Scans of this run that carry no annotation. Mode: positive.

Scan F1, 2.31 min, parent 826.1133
> 60 %:
622.027
25–60 %:
188.070
5–25 %:
189.075; 205.095; 206.095; 621.963; 623.033
≤ 5 %:
120.067; 205.071; 574.707

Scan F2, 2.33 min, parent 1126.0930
> 60 %:
188.069; 205.096
5–25 %:
189.076; 206.100; 922.009
≤ 5 %:
146.065; 389.107

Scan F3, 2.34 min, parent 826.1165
> 60 %:
188.070; 622.028
5–25 %:
159.094; 189.072; 204.083; 205.098; 206.102; 623.048
≤ 5 %:
398.173; 417.107

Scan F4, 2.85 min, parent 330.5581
> 60 %:
162.054
25–60 %:
208.056; 282.028
5–25 %:
238.038; 246.013; 254.030; 256.045; 264.015; 283.028; 300.038

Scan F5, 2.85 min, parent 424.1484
> 60 %:
144.080
5–25 %:
130.067; 145.081; 162.054; 217.096
≤ 5 %:
84.083; 120.083; 137.073; 147.114; 157.107

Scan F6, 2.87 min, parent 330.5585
> 60 %:
162.054
25–60 %:
282.027
5–25 %:
134.063; 163.058; 190.049; 208.058; 238.036; 246.009; 256.049; 264.011

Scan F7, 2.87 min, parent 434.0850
> 60 %:
230.041
25–60 %:
162.054; 190.050; 208.060
5–25 %:
163.058; 209.064; 282.027
≤ 5 %:
191.053; 283.029; 300.036

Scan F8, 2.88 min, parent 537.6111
> 60 %:
208.059
25–60 %:
162.055; 190.048; 453.059
5–25 %:
173.128; 201.123; 209.059; 282.025; 454.061; 471.070

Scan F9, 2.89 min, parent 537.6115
> 60 %:
208.059; 453.061
25–60 %:
162.056; 190.052; 454.063
5–25 %:
209.061; 282.022; 300.037; 471.073; 472.063

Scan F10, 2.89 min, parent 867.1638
> 60 %:
453.059
25–60 %:
471.066
5–25 %:
190.044; 208.058; 209.065; 454.059; 455.057; 472.060
≤ 5 %:
162.050; 282.001

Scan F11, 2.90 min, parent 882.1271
> 60 %:
469.030
25–60 %:
424.035; 468.026
5–25 %:
208.058; 378.029; 396.044; 425.037; 467.046; 470.036; 471.032

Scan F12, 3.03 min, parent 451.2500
> 60 %:
157.133
25–60 %:
311.132
5–25 %:
86.098; 147.116; 185.125; 200.105; 240.095; 258.140; 276.156; 329.141

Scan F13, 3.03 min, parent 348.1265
> 60 %:
132.045
25–60 %:
244.106; 330.122; 348.128
5–25 %:
86.099; 133.049; 147.082; 222.079; 245.112; 331.118

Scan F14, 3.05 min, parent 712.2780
> 60 %:
348.130
25–60 %:
330.119
5–25 %:
116.063; 201.119; 331.120; 349.137; 350.130
≤ 5 %:
213.128; 343.101; 362.177

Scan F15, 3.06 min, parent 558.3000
> 60 %:
439.182
5–25 %:
200.105; 213.123; 215.136; 243.131; 254.158; 348.133; 370.109; 422.153; 440.185

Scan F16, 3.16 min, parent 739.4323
> 60 %:
495.292
25–60 %:
496.296
5–25 %:
177.052; 187.087; 213.121; 279.154; 309.090; 310.098; 311.158; 359.157

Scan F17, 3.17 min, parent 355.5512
> 60 %:
162.054
5–25 %:
147.110; 163.059; 187.104; 192.062; 197.132; 204.132; 223.149; 251.145; 301.185

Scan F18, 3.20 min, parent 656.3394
> 60 %:
495.295
25–60 %:
496.297
5–25 %:
466.264
≤ 5 %:
184.151; 192.067; 257.127; 383.164; 452.249; 467.268; 497.298

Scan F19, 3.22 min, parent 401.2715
> 60 %:
146.060
25–60 %:
192.065; 266.034
5–25 %:
130.055; 136.074; 147.062; 174.055; 213.159; 214.046; 238.034

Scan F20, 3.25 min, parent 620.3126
> 60 %:
540.003
25–60 %:
180.103; 393.971; 477.987; 558.012
5–25 %:
415.969; 470.266; 475.992; 536.268; 566.278

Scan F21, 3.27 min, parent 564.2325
> 60 %:
177.053
25–60 %:
267.167
5–25 %:
116.070; 137.060; 145.028; 178.058; 250.140; 251.143; 268.172; 443.223

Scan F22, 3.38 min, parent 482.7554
> 60 %:
187.144; 215.138
25–60 %:
253.138
5–25 %:
129.107; 175.119; 229.154; 254.141; 257.159; 425.210; 426.233

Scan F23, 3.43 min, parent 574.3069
> 60 %:
150.092; 206.116
25–60 %:
520.279
5–25 %:
204.125; 275.173; 277.186; 372.226; 425.239; 521.281; 574.312

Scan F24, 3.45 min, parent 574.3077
> 60 %:
150.090; 206.116; 520.276
25–60 %:
521.283
5–25 %:
204.124; 220.131; 277.194; 372.225; 425.245; 574.308

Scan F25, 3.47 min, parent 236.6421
> 60 %:
107.049; 137.061
5–25 %:
122.034; 138.063; 206.117
≤ 5 %:
94.041; 108.052; 123.036; 149.063; 178.083

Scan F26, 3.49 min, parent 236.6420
> 60 %:
107.050; 137.059
5–25 %:
94.040; 100.074; 108.056; 121.065; 122.038; 123.046; 138.066; 206.117

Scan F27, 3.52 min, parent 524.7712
> 60 %:
129.103
25–60 %:
157.096; 175.120
5–25 %:
176.123; 187.105; 222.092; 279.132; 288.202; 289.197; 435.270

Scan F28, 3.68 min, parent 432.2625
> 60 %:
136.075
25–60 %:
86.098; 147.114; 187.105; 215.102; 249.158; 260.196; 279.096; 378.163
5–25 %:
129.105

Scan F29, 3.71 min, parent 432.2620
> 60 %:
216.121
25–60 %:
136.076
5–25 %:
115.041; 130.068; 187.105; 215.097; 279.097; 328.187; 378.159; 430.247

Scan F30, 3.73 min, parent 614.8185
> 60 %:
244.128
25–60 %:
200.101
5–25 %:
120.081; 201.101; 229.115; 245.129; 261.160; 313.196; 341.186; 357.211

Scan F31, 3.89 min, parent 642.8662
> 60 %:
212.102; 295.139; 313.149; 408.225
25–60 %:
215.140; 263.133; 409.206; 426.238; 589.300; 642.873

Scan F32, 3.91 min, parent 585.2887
> 60 %:
166.049
5–25 %:
116.073; 120.081; 122.064; 138.056; 181.097; 277.153; 295.165; 541.262; 585.294

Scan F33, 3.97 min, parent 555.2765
> 60 %:
136.039
5–25 %:
180.099; 206.118; 221.127; 244.135; 264.120; 265.157; 275.181; 511.249; 555.272

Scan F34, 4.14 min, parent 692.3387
> 60 %:
130.065; 159.091
25–60 %:
147.113; 187.143; 260.189; 373.279
5–25 %:
215.138; 504.316; 626.261; 675.325

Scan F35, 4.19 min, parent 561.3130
> 60 %:
187.143
25–60 %:
183.146; 192.104; 215.138; 263.138; 305.186; 333.180
5–25 %:
188.143; 271.161; 299.158

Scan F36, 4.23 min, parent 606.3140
> 60 %:
206.117; 277.188; 440.252
25–60 %:
458.264
5–25 %:
207.121; 278.193; 293.186; 441.255; 459.267; 606.315

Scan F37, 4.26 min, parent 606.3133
> 60 %:
206.116; 277.189
25–60 %:
440.250; 458.265
5–25 %:
207.118; 293.187; 441.245; 442.273; 443.276; 459.267

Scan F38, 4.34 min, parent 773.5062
> 60 %:
463.180
25–60 %:
773.511
5–25 %:
116.073; 226.114; 227.179; 229.150; 355.227; 369.224; 464.184; 480.271

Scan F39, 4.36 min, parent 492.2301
> 60 %:
120.082
25–60 %:
184.092; 233.164
5–25 %:
105.073; 116.073; 121.081; 137.062; 177.052; 196.056; 202.102

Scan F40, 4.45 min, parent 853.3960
> 60 %:
587.233; 617.250
25–60 %:
323.091; 439.182; 618.252
5–25 %:
315.129; 422.148; 588.243; 589.258; 853.392

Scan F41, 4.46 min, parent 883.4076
> 60 %:
617.246
25–60 %:
323.088; 439.186; 618.250
5–25 %:
315.134; 422.158; 440.190; 493.195; 589.253; 619.252

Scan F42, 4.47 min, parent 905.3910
> 60 %:
905.390
5–25 %:
480.277
≤ 5 %:
191.072; 325.115; 390.152; 394.126; 417.197; 478.249; 591.283; 903.378

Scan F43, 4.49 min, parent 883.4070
> 60 %:
617.248
25–60 %:
323.091; 439.184; 618.250
5–25 %:
315.131; 324.095; 493.194; 589.251; 619.248; 883.411

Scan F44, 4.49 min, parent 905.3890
> 60 %:
905.391
5–25 %:
116.072; 137.064; 203.095; 211.151; 243.141; 417.212; 482.229; 804.086; 903.381

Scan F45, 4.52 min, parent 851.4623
> 60 %:
413.273
25–60 %:
282.181; 411.200; 414.276; 720.366; 851.467
5–25 %:
169.096; 245.187; 607.269; 807.996

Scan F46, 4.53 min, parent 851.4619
> 60 %:
413.276
25–60 %:
282.182; 414.275; 851.466
5–25 %:
169.099; 245.181; 323.087; 411.194; 439.193; 720.365

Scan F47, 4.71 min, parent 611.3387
> 60 %:
180.101
5–25 %:
147.043; 177.055; 181.106; 182.080; 204.098; 303.163; 468.249; 469.248; 609.289

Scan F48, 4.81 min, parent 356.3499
> 60 %:
356.349
25–60 %:
184.204; 200.199; 202.216
5–25 %:
131.093; 139.112; 173.132; 201.201; 247.034; 297.073

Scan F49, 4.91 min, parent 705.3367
> 60 %:
208.060
25–60 %:
162.053; 190.051
5–25 %:
126.020; 209.065; 215.139; 302.172; 355.263; 462.263; 480.280

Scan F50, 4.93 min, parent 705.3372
> 60 %:
208.060
25–60 %:
162.055; 190.050
5–25 %:
126.023; 180.102; 191.055; 209.058; 337.260; 462.263; 480.277

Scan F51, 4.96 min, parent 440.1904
> 60 %:
177.054
25–60 %:
145.028
5–25 %:
178.057; 243.209; 325.105; 351.087; 422.161
≤ 5 %:
307.094; 387.255; 388.254

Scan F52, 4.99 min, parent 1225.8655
> 60 %:
373.271
25–60 %:
355.260; 374.274; 391.282; 817.579
5–25 %:
356.265; 392.284; 409.293; 818.584
≤ 5 %:
375.277

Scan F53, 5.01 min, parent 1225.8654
> 60 %:
373.272
25–60 %:
355.262; 374.274; 391.285
5–25 %:
356.266; 375.271; 392.290; 409.293; 817.585; 818.586

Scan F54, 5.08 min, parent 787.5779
> 60 %:
361.284; 379.292
5–25 %:
362.288; 380.297
≤ 5 %:
168.095; 184.069; 335.178; 344.257; 355.264; 381.310

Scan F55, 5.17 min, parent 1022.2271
> 60 %:
391.282; 817.582
25–60 %:
373.271; 392.286; 818.585
5–25 %:
355.259; 374.274; 819.590
≤ 5 %:
393.287; 820.594

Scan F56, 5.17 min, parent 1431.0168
> 60 %:
817.580
25–60 %:
818.584
5–25 %:
391.282; 819.585
≤ 5 %:
373.274; 392.281; 820.587; 1225.864

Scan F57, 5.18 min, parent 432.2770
> 60 %:
119.083; 133.100; 147.115; 159.115; 161.132; 355.259
25–60 %:
135.116; 145.100; 185.134; 207.144

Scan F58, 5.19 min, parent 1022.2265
> 60 %:
391.281
25–60 %:
373.271; 392.285; 817.585
5–25 %:
355.259; 374.275; 818.583; 819.585
≤ 5 %:
393.288; 820.587

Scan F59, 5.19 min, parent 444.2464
> 60 %:
138.091
25–60 %:
207.146; 251.172
5–25 %:
93.072; 120.081; 122.057; 139.094; 140.109; 228.047; 252.178

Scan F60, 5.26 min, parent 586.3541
> 60 %:
355.258
25–60 %:
356.266
5–25 %:
209.127; 213.162; 216.104; 245.156; 297.176; 329.183; 345.143; 357.181

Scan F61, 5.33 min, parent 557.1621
> 60 %:
177.055
25–60 %:
145.029
5–25 %:
169.049; 178.057; 277.089; 555.306
≤ 5 %:
105.071; 116.069; 142.021; 184.132

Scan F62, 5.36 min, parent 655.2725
> 60 %:
655.273
5–25 %:
116.070; 145.032; 177.054; 183.150; 223.114; 243.178; 249.174; 303.163; 444.206

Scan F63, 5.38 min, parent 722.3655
> 60 %:
462.266
25–60 %:
208.059; 463.263
5–25 %:
162.053; 190.047; 209.058; 315.125; 338.258; 365.237; 669.330

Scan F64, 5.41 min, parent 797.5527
> 60 %:
355.259; 373.273
25–60 %:
356.260
5–25 %:
337.247; 353.245; 357.262; 371.254; 374.274; 389.261
≤ 5 %:
354.249

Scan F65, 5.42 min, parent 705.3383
> 60 %:
462.264
25–60 %:
208.062; 337.251
5–25 %:
126.023; 159.116; 190.045; 227.142; 319.242; 338.253; 463.268

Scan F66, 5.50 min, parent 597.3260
> 60 %:
180.101
25–60 %:
238.088; 323.177
5–25 %:
181.109; 210.092; 239.087; 256.094; 303.169; 308.266; 463.266

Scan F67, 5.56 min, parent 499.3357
> 60 %:
499.335
5–25 %:
105.069; 128.071; 157.100; 159.115; 177.055; 333.246; 351.243; 413.260; 497.324

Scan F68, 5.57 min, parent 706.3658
> 60 %:
462.265
25–60 %:
337.254
5–25 %:
162.053; 208.056; 213.163; 319.240; 338.255; 355.267; 463.266; 653.340

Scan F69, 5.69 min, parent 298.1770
> 60 %:
180.101
25–60 %:
166.085
5–25 %:
110.060; 120.083; 126.096; 138.091; 167.090; 168.100; 181.102; 226.149

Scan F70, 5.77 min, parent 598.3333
> 60 %:
162.055; 180.101
25–60 %:
190.050; 208.060
5–25 %:
161.125; 163.057; 181.105; 303.167; 337.251; 355.257

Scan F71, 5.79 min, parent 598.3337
> 60 %:
162.055; 208.059
25–60 %:
190.049
5–25 %:
163.054; 180.100; 191.059; 209.061; 355.256
≤ 5 %:
303.166; 337.253

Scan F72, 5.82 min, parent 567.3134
> 60 %:
198.090; 226.086
5–25 %:
116.071; 131.050; 151.073; 199.092; 227.087; 311.175; 337.232; 339.173

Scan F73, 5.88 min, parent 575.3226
> 60 %:
271.178
25–60 %:
299.174; 319.186
5–25 %:
116.070; 158.092; 206.103; 229.145; 272.190; 320.178; 347.178

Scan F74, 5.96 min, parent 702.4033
> 60 %:
333.179
5–25 %:
229.154; 287.170; 334.179; 361.177; 474.259
≤ 5 %:
186.094; 588.339; 644.025; 699.469

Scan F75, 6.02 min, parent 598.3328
> 60 %:
162.054; 208.059
25–60 %:
190.050; 355.261
5–25 %:
163.058; 191.054; 209.063; 356.267
≤ 5 %:
146.060; 319.246

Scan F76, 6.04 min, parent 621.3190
> 60 %:
230.042
25–60 %:
540.008
5–25 %:
231.045; 393.967; 413.257; 437.200; 475.990; 477.986; 558.020; 621.323

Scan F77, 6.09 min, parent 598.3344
> 60 %:
162.055
25–60 %:
190.048; 208.060; 355.261
5–25 %:
163.058; 356.262
≤ 5 %:
159.117; 191.053; 209.060; 227.137

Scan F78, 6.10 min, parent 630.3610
> 60 %:
227.152; 261.135; 374.218
25–60 %:
375.226; 402.210
5–25 %:
180.110; 200.178; 237.107; 289.119; 403.221

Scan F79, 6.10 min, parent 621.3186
> 60 %:
230.043; 540.003
25–60 %:
231.046; 477.978
5–25 %:
393.970; 413.264; 413.968; 431.273; 475.988; 558.020

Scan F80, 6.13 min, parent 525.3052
> 60 %:
184.074
25–60 %:
269.161
5–25 %:
123.044; 157.101; 177.053; 177.130; 185.074; 195.118; 270.166; 297.155

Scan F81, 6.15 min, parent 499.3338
> 60 %:
499.339
5–25 %:
107.087; 137.104; 174.139; 184.071; 227.131; 227.148; 299.106; 310.145; 497.302

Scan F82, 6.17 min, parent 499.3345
> 60 %:
499.337
5–25 %:
399.251; 497.321
≤ 5 %:
93.063; 109.107; 149.130; 222.111; 333.225; 482.343; 497.282

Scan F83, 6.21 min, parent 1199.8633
> 60 %:
415.279; 807.573
25–60 %:
416.283; 808.576
5–25 %:
433.291; 809.579
≤ 5 %:
410.324; 417.286; 434.294; 786.594

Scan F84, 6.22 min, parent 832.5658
> 60 %:
299.256; 440.275
5–25 %:
300.260; 422.263; 438.358; 441.277; 442.275
≤ 5 %:
357.276; 423.270; 437.260

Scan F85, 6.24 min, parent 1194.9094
> 60 %:
415.279; 807.575
25–60 %:
410.323
5–25 %:
357.279; 375.289; 411.324; 433.290; 785.592; 786.597; 808.586

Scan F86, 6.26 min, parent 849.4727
> 60 %:
480.248
25–60 %:
315.163; 481.250; 481.327
5–25 %:
116.069; 229.153; 287.173; 412.213; 458.325; 577.304

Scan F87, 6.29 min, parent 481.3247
> 60 %:
184.072
25–60 %:
437.260; 481.324
5–25 %:
104.107; 125.002; 135.115; 149.095; 192.111; 337.269; 438.254

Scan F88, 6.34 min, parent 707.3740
> 60 %:
337.101; 393.258
25–60 %:
394.261
5–25 %:
317.204; 335.221; 338.112; 391.243; 392.251
≤ 5 %:
95.089; 319.179

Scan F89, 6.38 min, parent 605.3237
> 60 %:
214.046
25–60 %:
413.265
5–25 %:
104.111; 215.052; 414.267; 605.327
≤ 5 %:
140.072; 311.149; 313.208; 431.273

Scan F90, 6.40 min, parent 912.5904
> 60 %:
542.320
25–60 %:
543.324
5–25 %:
104.108; 483.246; 484.254; 520.340; 544.323
≤ 5 %:
521.344

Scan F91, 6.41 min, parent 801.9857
> 60 %:
542.319
25–60 %:
104.107
5–25 %:
336.039; 520.335; 543.323
≤ 5 %:
189.113; 341.170; 483.246; 521.332; 544.337

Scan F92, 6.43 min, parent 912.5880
> 60 %:
542.318
25–60 %:
104.107
5–25 %:
483.250; 520.335; 543.320; 544.332
≤ 5 %:
105.110; 484.222; 484.264

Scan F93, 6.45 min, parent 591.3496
> 60 %:
222.126; 335.210
25–60 %:
188.145; 336.217; 363.204
5–25 %:
130.066; 189.144; 223.124; 364.208; 476.286

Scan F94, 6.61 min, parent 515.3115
> 60 %:
459.246
25–60 %:
104.107
5–25 %:
146.982
≤ 5 %:
313.273; 460.247

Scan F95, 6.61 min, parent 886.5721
> 60 %:
518.316
25–60 %:
104.108
5–25 %:
459.249; 496.334; 519.324
≤ 5 %:
105.110; 184.066; 460.239; 497.342; 520.331

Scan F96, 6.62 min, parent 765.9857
> 60 %:
518.324
25–60 %:
519.323
5–25 %:
104.107; 184.075; 393.257; 395.268; 496.335; 518.264; 540.302; 763.472

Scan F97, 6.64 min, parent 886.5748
> 60 %:
518.319
25–60 %:
459.243
5–25 %:
104.105; 123.077; 158.092; 195.000; 496.260; 496.346; 519.308; 831.189

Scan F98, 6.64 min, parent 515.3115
> 60 %:
459.246
25–60 %:
104.107
5–25 %:
146.982; 313.270; 460.248
≤ 5 %:
177.056; 459.162; 513.279; 513.318

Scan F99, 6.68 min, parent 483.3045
> 60 %:
483.303
5–25 %:
189.123; 295.226; 333.235; 334.248; 481.316
≤ 5 %:
95.087; 257.225; 292.252; 311.251

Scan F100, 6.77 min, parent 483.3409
> 60 %:
483.343
5–25 %:
98.990; 104.108; 124.999; 181.028; 184.070; 231.135; 480.336
≤ 5 %:
186.074; 299.310

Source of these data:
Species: Mus musculus
Acquired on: maXis 4G
Study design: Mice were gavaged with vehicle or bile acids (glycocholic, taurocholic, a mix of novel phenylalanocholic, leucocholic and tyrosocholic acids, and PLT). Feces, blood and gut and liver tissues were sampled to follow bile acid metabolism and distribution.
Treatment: vehicle
Extract: methanol-water (7:3)
Material: feces
Title: Bile acids gavage experiment
